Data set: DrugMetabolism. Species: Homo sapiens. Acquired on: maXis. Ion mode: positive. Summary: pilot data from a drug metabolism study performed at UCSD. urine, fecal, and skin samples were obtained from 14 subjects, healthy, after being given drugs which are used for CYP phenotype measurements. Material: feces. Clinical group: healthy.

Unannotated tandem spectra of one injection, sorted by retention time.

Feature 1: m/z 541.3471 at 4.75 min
{89.0551, 5};{99.1111, 2};{113.1301, 2};{133.0827, 4};{144.0749, 6};{155.0997, 2};{177.1087, 4};{265.1634, 2};{439.7442, 2};{538.3264, 2};{538.8337, 2};{539.3695, 2};{539.4078, 7};{541.3439, 100}

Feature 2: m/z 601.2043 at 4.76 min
{89.0544, 2};{133.0901, 1};{165.0885, 1};{221.1376, 1};{233.0823, 4};{234.0793, 1};{283.2669, 2};{381.0989, 6};{479.1671, 2};{480.1683, 1};{583.4421, 1};{598.4157, 1};{599.3558, 2};{601.2043, 100}

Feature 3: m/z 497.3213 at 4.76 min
{85.0949, 2};{90.0648, 2};{99.1213, 2};{133.0852, 3};{146.0920, 2};{155.1003, 1};{273.2235, 1};{479.3725, 1};{494.3041, 1};{494.8058, 2};{495.3179, 2};{495.3576, 1};{495.3894, 2};{497.3205, 100}

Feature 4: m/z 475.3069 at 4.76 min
{133.0829, 4};{472.2832, 3};{473.3457, 100};{475.3083, 89}

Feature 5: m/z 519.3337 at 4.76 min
{89.0557, 4};{133.0833, 3};{199.1266, 3};{516.3259, 2};{516.8308, 4};{517.3709, 100};{519.3343, 91}

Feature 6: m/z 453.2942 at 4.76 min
{86.0842, 1};{89.0562, 3};{97.0985, 1};{113.1292, 2};{124.0733, 1};{133.0827, 8};{177.1100, 3};{188.1000, 1};{195.1399, 1};{210.1179, 1};{283.1836, 2};{450.7877, 2};{451.3591, 1};{453.2935, 100}

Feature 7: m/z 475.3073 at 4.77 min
{80.0503, 1};{85.0979, 2};{89.0565, 3};{133.0832, 3};{166.0902, 2};{177.1132, 3};{419.2256, 1};{473.2578, 2};{473.3467, 64};{475.3065, 100}

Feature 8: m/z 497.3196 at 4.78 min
{85.0946, 2};{89.0558, 6};{133.0846, 5};{188.1052, 1};{210.1164, 1};{232.1291, 1};{323.2329, 1};{333.1865, 1};{419.2245, 1};{494.3168, 2};{494.8138, 1};{495.2989, 1};{495.3490, 3};{497.3205, 100}

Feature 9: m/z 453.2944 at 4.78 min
{89.0547, 3};{99.1099, 1};{117.0870, 1};{133.0842, 2};{155.0956, 2};{166.0862, 2};{177.1097, 4};{178.1131, 1};{351.2026, 1};{385.2204, 1};{450.2838, 2};{450.7839, 1};{451.3657, 1};{453.2929, 100}

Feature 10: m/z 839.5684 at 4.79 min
{176.1146, 1};{647.4918, 1};{769.9137, 1};{835.6121, 2};{836.6086, 1};{837.5053, 1};{837.6211, 1};{839.5688, 100}

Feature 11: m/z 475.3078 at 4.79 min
{80.0489, 1};{89.0570, 3};{90.0567, 1};{102.0679, 1};{133.0848, 4};{144.0733, 1};{177.1164, 1};{188.0993, 1};{221.1368, 4};{464.3178, 1};{472.2987, 3};{472.7994, 3};{473.3441, 26};{475.3079, 100}

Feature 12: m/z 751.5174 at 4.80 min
{748.5646, 1};{751.5179, 100}

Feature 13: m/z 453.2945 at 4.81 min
{85.0973, 1};{89.0563, 3};{99.1121, 2};{102.0607, 1};{133.0847, 3};{177.1133, 3};{188.1026, 1};{221.1433, 1};{283.1711, 1};{450.2884, 3};{450.7933, 2};{451.2901, 2};{451.3247, 1};{453.2945, 100}

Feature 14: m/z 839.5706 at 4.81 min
{835.6182, 1};{836.6217, 1};{837.5684, 1};{839.5685, 100}

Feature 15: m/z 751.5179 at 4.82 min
{751.3686, 1};{751.5181, 100}

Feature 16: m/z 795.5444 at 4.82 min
{791.6020, 1};{795.5427, 100}

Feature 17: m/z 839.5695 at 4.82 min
{245.1363, 1};{820.7465, 1};{835.6387, 1};{837.5705, 1};{839.5685, 100}

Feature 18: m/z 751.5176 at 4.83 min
{747.5580, 1};{751.5175, 100}

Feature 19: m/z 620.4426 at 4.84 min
{287.9481, 2};{393.9699, 2};{475.9950, 2};{477.9860, 3};{540.0071, 8};{558.0121, 2};{620.4432, 100}

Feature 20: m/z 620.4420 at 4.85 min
{393.9689, 2};{477.9870, 2};{540.0054, 7};{558.0150, 3};{620.4426, 100}

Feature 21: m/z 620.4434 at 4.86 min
{477.9873, 3};{540.0070, 8};{558.0182, 4};{620.4434, 100}

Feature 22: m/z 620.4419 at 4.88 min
{289.9416, 1};{393.9744, 2};{475.9939, 2};{477.9861, 2};{540.0062, 7};{558.0172, 3};{620.4429, 100}

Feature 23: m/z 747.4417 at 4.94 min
{357.2794, 11};{389.1707, 3};{445.2336, 100};{446.2371, 24};{447.2383, 4}

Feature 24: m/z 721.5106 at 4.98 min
{228.1337, 2};{290.1709, 1};{311.2613, 1};{337.1035, 3};{365.1414, 3};{381.2289, 1};{385.1716, 4};{405.2829, 2};{410.2465, 1};{439.3345, 1};{679.3759, 2};{718.5659, 3};{719.5225, 2};{721.5090, 100}

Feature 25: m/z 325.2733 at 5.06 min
{120.0862, 9};{160.9875, 6};{217.0387, 6};{263.2125, 6};{265.2554, 7};{268.0101, 6};{273.2606, 8};{294.1696, 8};{308.2939, 8};{309.2429, 6};{310.3111, 7};{323.2022, 6};{323.2826, 6};{325.2715, 100}

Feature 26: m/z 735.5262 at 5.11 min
{83.0053, 6};{193.0292, 7};{193.0831, 6};{267.1852, 6};{347.2578, 6};{375.2450, 8};{422.3596, 7};{616.4351, 7};{625.3715, 8};{651.3433, 6};{700.3626, 7};{733.0012, 6};{733.4561, 10};{735.5291, 100}

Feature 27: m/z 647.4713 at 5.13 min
{136.0962, 6};{160.1270, 6};{191.1027, 5};{293.2150, 6};{337.1077, 53};{338.1047, 11};{339.1756, 5};{396.9130, 5};{477.3097, 7};{544.1213, 9};{643.4283, 5};{645.3911, 6};{645.4431, 8};{647.4726, 100}

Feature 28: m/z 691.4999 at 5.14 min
{243.1780, 7};{313.7309, 6};{332.2881, 6};{337.1146, 12};{340.6923, 8};{379.2842, 6};{441.6966, 6};{455.0163, 6};{471.1153, 7};{510.4126, 11};{582.0087, 6};{633.3917, 6};{688.4474, 9};{691.4969, 100}

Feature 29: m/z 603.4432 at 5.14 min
{123.1141, 6};{126.0851, 7};{167.1049, 5};{225.0355, 7};{227.1142, 7};{261.1111, 7};{307.1520, 5};{313.2101, 6};{425.2786, 5};{451.0375, 6};{583.4111, 6};{584.0127, 5};{601.4319, 10};{603.4457, 100}

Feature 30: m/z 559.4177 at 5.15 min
{133.0850, 7};{148.0750, 5};{189.0916, 5};{310.1165, 4};{357.0497, 6};{359.2415, 4};{382.3553, 5};{516.9681, 5};{525.3233, 5};{539.8175, 5};{551.3747, 4};{553.8552, 5};{557.3844, 8};{559.4159, 100}

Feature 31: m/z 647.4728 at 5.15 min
{121.0073, 5};{131.9610, 8};{247.1676, 4};{312.2111, 5};{337.1045, 52};{338.0849, 4};{338.1381, 6};{365.1332, 11};{406.7592, 6};{613.2507, 4};{644.0112, 16};{644.5733, 7};{645.3939, 5};{647.4711, 100}

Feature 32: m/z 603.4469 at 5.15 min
{134.0956, 6};{142.0765, 4};{211.1421, 4};{213.9967, 4};{228.1926, 5};{312.1637, 5};{327.1454, 4};{362.2351, 5};{395.3918, 5};{503.3821, 5};{565.3962, 5};{588.3419, 4};{601.4116, 4};{603.4432, 100}

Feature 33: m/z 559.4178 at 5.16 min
{145.0971, 3};{163.0745, 3};{221.1909, 4};{255.2091, 3};{273.1104, 3};{319.1820, 3};{481.2471, 3};{501.6890, 3};{556.3640, 4};{557.3608, 5};{557.4096, 10};{557.4818, 3};{557.9145, 4};{559.4191, 100}

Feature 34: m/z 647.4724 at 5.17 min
{82.9417, 5};{130.0513, 4};{157.1205, 4};{219.9697, 6};{337.1065, 42};{337.1662, 7};{426.3518, 4};{445.2286, 4};{457.3660, 5};{643.9004, 5};{644.0176, 5};{645.3817, 5};{645.4420, 7};{647.4698, 100}

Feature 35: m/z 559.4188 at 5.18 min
{119.0806, 4};{209.1866, 4};{211.0927, 4};{237.1098, 4};{251.1088, 5};{315.2284, 5};{321.2402, 4};{514.2315, 4};{521.2906, 4};{523.3396, 6};{557.3073, 4};{557.3679, 12};{557.4039, 9};{559.4178, 100}

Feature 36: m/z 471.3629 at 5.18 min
{133.0967, 4};{240.1085, 4};{251.1979, 4};{283.1713, 5};{309.2178, 7};{311.2283, 5};{409.3426, 4};{421.3413, 6};{453.3362, 8};{454.3438, 6};{469.1161, 7};{469.2923, 6};{469.3367, 15};{471.3636, 100}

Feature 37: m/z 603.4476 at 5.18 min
{221.1406, 8};{249.1884, 6};{301.2149, 5};{334.2572, 5};{403.2911, 5};{405.1822, 6};{423.2933, 6};{425.2876, 7};{450.2699, 6};{545.3833, 6};{583.2640, 7};{601.3857, 7};{601.4409, 7};{603.4464, 100}

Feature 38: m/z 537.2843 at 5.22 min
{133.0856, 3};{134.0867, 3};{163.0713, 2};{283.1851, 2};{327.2054, 3};{379.2791, 2};{403.2858, 2};{407.3155, 2};{509.3001, 2};{534.3431, 4};{534.3846, 5};{535.2949, 8};{535.3781, 12};{537.2869, 100}

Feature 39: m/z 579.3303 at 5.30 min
{180.9899, 53};{198.9992, 19};{235.0005, 24};{237.0495, 18};{244.9859, 28};{262.9963, 100};{263.9959, 17};{319.0594, 40};{375.1205, 28};{393.1332, 28};{449.1953, 72};{505.2581, 27};{523.2724, 33};{579.3350, 64}

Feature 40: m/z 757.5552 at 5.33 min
{163.1460, 9};{260.8830, 9};{293.2854, 9};{297.2007, 13};{377.2679, 44};{379.1603, 11};{379.2746, 10};{403.2822, 100};{404.2910, 32};{474.1893, 9};{692.4432, 11};{694.9990, 9};{754.6375, 9};{755.4988, 15}

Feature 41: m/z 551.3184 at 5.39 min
{85.0968, 4};{89.0550, 3};{131.0704, 3};{267.0626, 4};{337.1055, 5};{355.0949, 3};{421.2136, 3};{449.2530, 6};{456.3685, 4};{478.2457, 4};{505.2370, 4};{549.2941, 14};{549.4050, 6};{551.3198, 100}

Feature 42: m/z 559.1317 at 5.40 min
{125.1315, 6};{160.0506, 7};{200.1232, 6};{209.1519, 7};{282.0414, 7};{282.2804, 6};{342.1283, 7};{348.3133, 6};{373.1018, 7};{374.1171, 6};{375.0944, 6};{536.2094, 6};{557.3976, 9};{559.1349, 100}

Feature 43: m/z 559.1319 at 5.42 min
{179.1092, 2};{225.0475, 2};{226.0545, 2};{235.1594, 2};{299.0631, 2};{303.0381, 2};{353.1948, 3};{357.0747, 3};{371.0962, 2};{373.0938, 3};{374.1043, 3};{557.2987, 2};{557.3767, 2};{559.1307, 100}

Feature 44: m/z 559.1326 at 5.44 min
{133.0577, 8};{138.0542, 10};{164.0822, 9};{165.0839, 14};{207.1347, 10};{219.1401, 9};{226.0627, 8};{267.1385, 16};{287.0100, 8};{395.2455, 8};{410.0453, 9};{556.4242, 10};{557.3758, 21};{559.1304, 100}

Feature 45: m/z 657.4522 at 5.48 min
{198.0912, 6};{225.0311, 5};{247.1500, 6};{260.9590, 5};{263.0995, 6};{264.1963, 5};{311.1432, 12};{337.1026, 5};{474.9961, 6};{514.9940, 7};{521.9597, 6};{597.2789, 6};{655.4300, 19};{657.4512, 100}

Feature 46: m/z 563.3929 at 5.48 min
{207.1019, 21};{207.1358, 100};{208.1399, 19};{251.1324, 24};{265.1453, 12};{266.1506, 32};{267.1556, 41};{298.1346, 26};{327.3407, 17};{409.2602, 15};{522.9719, 13};{560.4264, 20};{561.4128, 40};{563.3892, 54}

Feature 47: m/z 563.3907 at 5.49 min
{207.0979, 22};{207.1342, 100};{249.1128, 10};{266.1467, 34};{267.1534, 49};{282.2770, 14};{283.2601, 17};{298.1354, 12};{327.3387, 11};{337.1023, 13};{560.3942, 10};{560.4375, 10};{561.4049, 11};{563.3951, 52}

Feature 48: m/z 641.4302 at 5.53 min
{123.1165, 7};{237.1855, 9};{278.2334, 11};{311.2895, 9};{324.0745, 9};{351.2244, 9};{391.2832, 9};{399.3992, 8};{411.2900, 7};{427.3575, 7};{638.4360, 11};{639.4543, 12};{639.8859, 8};{641.4385, 100}

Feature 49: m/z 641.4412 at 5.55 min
{137.0551, 9};{215.1492, 9};{249.0854, 10};{269.1417, 9};{308.2316, 13};{313.0126, 10};{337.1169, 13};{409.0131, 12};{411.1301, 11};{628.8996, 14};{638.4695, 14};{638.6268, 25};{639.6057, 18};{641.4388, 100}

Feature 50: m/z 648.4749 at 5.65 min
{108.0846, 22};{117.0886, 22};{149.0507, 9};{161.0806, 10};{166.1240, 9};{175.1292, 16};{195.8001, 10};{233.1684, 16};{262.1986, 8};{337.1051, 100};{337.1601, 12};{338.1108, 16};{402.2569, 8};{579.2421, 11}

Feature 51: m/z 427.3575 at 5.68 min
{179.1065, 16};{189.1621, 10};{203.1769, 16};{205.1189, 17};{205.2019, 23};{206.1900, 13};{209.1495, 16};{245.2199, 11};{275.2764, 16};{369.1681, 12};{385.2162, 10};{400.0989, 11};{407.3715, 14};{427.3633, 100}

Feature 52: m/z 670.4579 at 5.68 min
{108.0808, 12};{175.1322, 15};{232.1104, 10};{251.0929, 11};{337.1006, 13};{392.3131, 12};{427.3600, 9};{457.2684, 9};{667.1367, 12};{667.4529, 20};{667.7903, 38};{668.1243, 15};{668.4478, 24};{670.4528, 100}

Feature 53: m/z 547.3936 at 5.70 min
{175.0938, 37};{207.0966, 59};{208.1070, 39};{239.9864, 41};{282.1445, 74};{313.2857, 40};{331.3035, 66};{381.3341, 51};{393.2838, 43};{405.3005, 57};{525.8948, 41};{544.3715, 63};{545.3748, 40};{547.3895, 100}

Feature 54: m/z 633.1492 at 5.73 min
{87.0394, 3};{225.0589, 3};{356.0718, 4};{357.0712, 7};{358.0716, 3};{371.1163, 2};{372.1025, 6};{373.0942, 11};{374.1082, 2};{447.1077, 2};{506.1508, 3};{630.4370, 3};{631.4000, 3};{633.1501, 100}

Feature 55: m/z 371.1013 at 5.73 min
{91.0540, 12};{121.0843, 8};{127.0359, 8};{225.0786, 10};{267.0036, 8};{268.9768, 10};{281.0518, 11};{285.0072, 43};{299.0633, 12};{340.0983, 8};{355.0707, 100};{356.0718, 27};{369.2907, 10};{371.1035, 9}

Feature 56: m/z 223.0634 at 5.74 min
{153.9579, 12};{159.9439, 15};{161.1061, 33};{163.0835, 15};{177.0486, 16};{177.9473, 17};{187.9591, 15};{198.9797, 20};{200.9704, 27};{209.0006, 16};{223.0615, 100}

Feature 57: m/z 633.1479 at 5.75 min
{222.8463, 4};{224.0694, 8};{225.0688, 6};{281.0572, 4};{299.0636, 6};{356.0730, 5};{357.0777, 8};{358.9683, 4};{371.0999, 11};{373.1075, 5};{446.1324, 5};{601.3535, 5};{617.0758, 4};{633.1488, 100}

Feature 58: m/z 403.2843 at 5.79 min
{163.0723, 4};{193.0821, 6};{229.1538, 5};{291.1136, 6};{346.9771, 4};{351.8072, 4};{353.0161, 4};{383.3239, 9};{384.3449, 6};{387.3265, 6};{387.3545, 4};{401.2640, 18};{401.3403, 44};{403.2823, 100}

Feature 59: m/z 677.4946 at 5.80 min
{108.0813, 17};{117.0862, 19};{137.1035, 15};{157.1205, 11};{175.1326, 29};{204.1536, 15};{262.2012, 12};{291.2222, 10};{337.1065, 29};{347.2523, 11};{365.1369, 100};{366.1386, 18};{367.1559, 10};{651.3413, 12}

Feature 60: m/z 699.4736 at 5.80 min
{167.0444, 6};{233.1861, 9};{306.2721, 7};{374.9849, 6};{403.2800, 8};{456.1753, 5};{498.9938, 7};{527.3593, 6};{580.3889, 5};{663.0139, 7};{692.6080, 9};{696.9960, 5};{697.5226, 16};{699.4778, 100}

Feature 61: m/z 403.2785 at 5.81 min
{115.9636, 5};{149.0393, 4};{163.0760, 9};{163.1397, 3};{209.0781, 3};{255.0839, 3};{307.9703, 3};{347.9938, 3};{379.8408, 3};{384.3254, 3};{389.9771, 3};{401.2652, 8};{401.3386, 17};{403.2822, 100}

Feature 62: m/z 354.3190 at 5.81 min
{79.0480, 6};{95.0118, 12};{123.0792, 7};{131.0874, 12};{163.1142, 7};{165.1018, 7};{187.0568, 7};{251.0750, 7};{295.2590, 9};{313.2935, 20};{314.2994, 11};{331.3017, 100};{332.3037, 22};{337.3200, 9}

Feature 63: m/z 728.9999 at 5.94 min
{108.0832, 17};{135.0910, 7};{175.1324, 21};{186.1286, 14};{195.1453, 7};{195.8009, 7};{244.1725, 8};{389.2464, 12};{447.3042, 10};{585.8560, 7};{725.0343, 8};{725.9908, 10};{726.5187, 9};{728.9960, 100}

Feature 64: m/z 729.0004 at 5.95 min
{115.0712, 14};{137.1074, 33};{167.9439, 14};{186.1217, 28};{204.1537, 23};{206.1356, 12};{264.1767, 27};{332.0373, 11};{337.1182, 16};{385.2805, 13};{685.4326, 15};{727.3029, 22};{727.4868, 70};{729.0103, 100}

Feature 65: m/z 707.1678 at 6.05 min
{223.0612, 6};{299.0653, 3};{355.0676, 4};{357.0684, 5};{359.0284, 3};{361.0249, 4};{365.1353, 9};{371.1025, 4};{372.1061, 5};{373.1020, 12};{446.1165, 4};{448.1187, 3};{704.2069, 3};{707.1700, 100}

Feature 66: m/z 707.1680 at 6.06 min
{298.0777, 4};{356.0689, 9};{357.0679, 6};{361.0285, 5};{365.1408, 10};{366.1384, 5};{371.1005, 8};{372.1044, 7};{373.0974, 15};{374.0968, 8};{431.0908, 6};{432.0824, 5};{445.1077, 4};{707.1651, 100}

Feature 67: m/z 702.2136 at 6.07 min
{223.0617, 41};{224.0621, 18};{266.9998, 18};{281.0503, 16};{285.0107, 30};{297.0834, 47};{299.0587, 25};{355.0668, 74};{371.0977, 100};{372.1011, 67};{429.0844, 33};{430.0919, 30};{445.1189, 59};{446.1196, 30}

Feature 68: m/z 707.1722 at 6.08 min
{179.1108, 9};{208.0355, 9};{208.9157, 9};{223.0575, 11};{301.0523, 9};{366.1351, 10};{373.0970, 14};{374.1157, 15};{405.2891, 8};{407.3297, 10};{431.0858, 13};{446.1129, 8};{564.1943, 9};{707.1694, 100}

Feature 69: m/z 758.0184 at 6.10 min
{153.1247, 9};{173.0479, 13};{244.1703, 9};{337.1073, 38};{338.1062, 12};{376.1359, 9};{389.2530, 13};{400.0970, 10};{401.2630, 8};{445.2686, 8};{744.7646, 10};{756.4292, 10};{756.5060, 34};{758.0169, 100}

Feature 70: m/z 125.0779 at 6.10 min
{83.0565, 100};{115.9616, 38};{117.9624, 17}

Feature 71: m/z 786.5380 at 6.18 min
{81.0250, 8};{175.1385, 13};{199.0610, 6};{337.1033, 8};{351.0166, 8};{396.3661, 7};{403.2879, 27};{405.2949, 11};{407.2044, 7};{423.3789, 6};{766.0745, 7};{784.0532, 10};{784.6241, 6};{786.5433, 100}

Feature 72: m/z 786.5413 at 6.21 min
{87.0376, 6};{99.0752, 9};{153.0852, 6};{280.1661, 7};{365.1401, 16};{366.1527, 9};{403.1974, 6};{403.2832, 17};{449.3364, 6};{462.2108, 7};{560.4187, 6};{655.5037, 6};{783.5580, 11};{786.5360, 100}

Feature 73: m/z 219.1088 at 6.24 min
{101.0545, 25};{135.9162, 33};{142.9958, 26};{147.0102, 26};{153.9436, 63};{155.0393, 44};{161.1439, 36};{164.0624, 26};{176.9541, 29};{177.9529, 31};{192.9706, 29};{217.0780, 40};{217.1022, 100};{219.1055, 49}

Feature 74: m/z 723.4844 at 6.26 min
{115.0697, 10};{175.1315, 21};{337.1030, 13};{439.2047, 13};{495.2629, 26};{551.3276, 33};{552.3185, 16};{607.3898, 45};{608.3964, 16};{663.4570, 100};{664.4576, 82};{685.4362, 40};{686.4328, 12};{721.5100, 10}

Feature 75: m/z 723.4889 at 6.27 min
{99.0745, 7};{137.1053, 7};{233.1787, 7};{439.1998, 17};{495.2675, 28};{496.2729, 11};{551.3306, 45};{552.3382, 19};{607.3895, 43};{608.4026, 23};{663.4517, 100};{664.4591, 52};{685.4344, 24};{686.4313, 19}

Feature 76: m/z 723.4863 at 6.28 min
{327.0773, 5};{383.1332, 5};{439.2053, 11};{495.2630, 12};{496.2811, 4};{551.3326, 22};{552.3359, 6};{607.3919, 42};{608.3940, 10};{663.4517, 100};{664.4543, 36};{665.4590, 8};{685.4365, 37};{686.4415, 7}

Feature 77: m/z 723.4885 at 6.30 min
{439.2067, 11};{440.2027, 5};{495.2667, 30};{496.2728, 6};{551.3289, 41};{552.3265, 12};{553.3380, 5};{607.3907, 50};{608.3924, 16};{663.4533, 100};{664.4584, 45};{665.4576, 11};{685.4391, 34};{686.4341, 16}

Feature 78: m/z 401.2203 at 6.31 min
{163.0725, 37};{352.6766, 100};{353.1794, 33};{353.6755, 67};{354.1755, 17};{368.0044, 30};{369.0009, 15};{374.1925, 17};{378.0009, 68};{379.0011, 32};{379.9895, 15};{389.2848, 18};{389.7061, 34};{395.9617, 16}

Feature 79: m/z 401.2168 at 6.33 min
{83.0847, 11};{135.0809, 11};{163.0708, 15};{230.1215, 13};{311.7992, 10};{344.6749, 11};{352.6790, 100};{353.1858, 22};{353.6802, 34};{389.7086, 27};{390.7206, 11};{391.2117, 10};{399.3115, 32};{401.2186, 13}

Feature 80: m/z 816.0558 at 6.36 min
{117.0840, 6};{162.9216, 4};{186.1167, 4};{273.1901, 5};{337.1058, 5};{377.2142, 5};{405.2885, 5};{409.2628, 4};{418.7791, 4};{686.4261, 6};{722.4705, 4};{804.5760, 5};{813.5536, 6};{816.0595, 100}

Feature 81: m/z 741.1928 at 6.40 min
{149.0445, 23};{175.1326, 16};{225.0414, 17};{239.0921, 36};{281.0507, 22};{299.0615, 100};{300.0633, 32};{355.0804, 28};{359.0224, 19};{403.2820, 17};{415.0345, 30};{430.0798, 20};{503.1066, 65};{504.1099, 31}

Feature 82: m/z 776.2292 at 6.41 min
{223.0620, 39};{281.0540, 20};{285.0097, 22};{297.0860, 17};{299.0606, 52};{301.0636, 17};{355.0695, 85};{356.0738, 20};{357.0688, 20};{359.0389, 18};{371.1009, 100};{372.1051, 38};{429.0956, 18};{445.1193, 39}

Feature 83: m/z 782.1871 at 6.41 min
{223.0646, 14};{224.0686, 27};{299.0695, 18};{301.0697, 18};{356.0701, 18};{357.0711, 15};{361.1082, 10};{371.1034, 24};{372.1034, 22};{373.0967, 30};{403.2905, 12};{446.1097, 10};{506.0952, 14};{782.1870, 100}

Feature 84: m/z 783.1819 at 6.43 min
{123.0871, 7};{357.0579, 8};{359.0324, 7};{372.1028, 7};{373.0947, 11};{375.1069, 7};{403.2856, 13};{447.1128, 7};{451.7497, 9};{663.4647, 11};{732.0344, 7};{781.1839, 100};{781.2599, 8};{783.1846, 52}

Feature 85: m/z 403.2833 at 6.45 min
{163.0682, 7};{275.9217, 5};{343.2665, 6};{352.6689, 6};{354.1740, 7};{367.9946, 7};{368.9964, 10};{376.9979, 6};{378.0038, 15};{379.0037, 9};{379.9949, 5};{388.0056, 7};{401.2693, 10};{403.2844, 100}

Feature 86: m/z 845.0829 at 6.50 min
{108.0820, 13};{137.1020, 11};{167.0688, 11};{181.1104, 12};{403.3015, 12};{785.3856, 11};{795.5380, 14};{796.0368, 12};{840.8888, 11};{841.5500, 12};{841.9299, 16};{842.1165, 11};{843.5742, 24};{845.0892, 100}

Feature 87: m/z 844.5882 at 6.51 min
{106.9658, 7};{114.0696, 5};{343.2028, 5};{345.7301, 6};{349.2047, 5};{365.1287, 5};{415.1231, 5};{505.3302, 9};{517.9731, 6};{546.0342, 5};{840.7574, 5};{841.6062, 5};{842.1011, 7};{844.5756, 100}

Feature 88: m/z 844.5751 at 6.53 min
{165.9963, 10};{194.1061, 14};{238.0642, 10};{265.1714, 13};{331.2248, 9};{360.2465, 9};{476.2678, 9};{537.3678, 10};{783.1085, 12};{841.9044, 18};{842.1015, 13};{842.2421, 13};{842.5688, 20};{844.5800, 100}

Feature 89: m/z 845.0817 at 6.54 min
{157.0978, 9};{215.1653, 9};{233.1747, 10};{266.1815, 9};{327.7623, 8};{384.2065, 8};{750.8484, 8};{832.5528, 8};{841.9188, 9};{842.5854, 13};{843.0482, 9};{843.0984, 9};{843.5602, 19};{845.0817, 100}

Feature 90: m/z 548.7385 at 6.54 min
{146.1113, 79};{166.1253, 69};{174.1424, 62};{237.1004, 69};{246.0479, 100};{296.2383, 86};{321.1586, 71};{331.9616, 60};{381.2766, 71};{399.0266, 74};{407.2079, 95};{494.0075, 100};{531.4617, 60};{546.3842, 64}

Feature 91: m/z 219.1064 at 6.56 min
{135.9231, 100};{145.0254, 35};{153.9379, 57};{160.9648, 60};{166.0683, 31};{169.0331, 31};{174.0812, 29};{176.9469, 53};{187.0594, 34};{187.1337, 32};{199.1138, 39};{214.0306, 31};{217.1024, 47};{219.1088, 73}
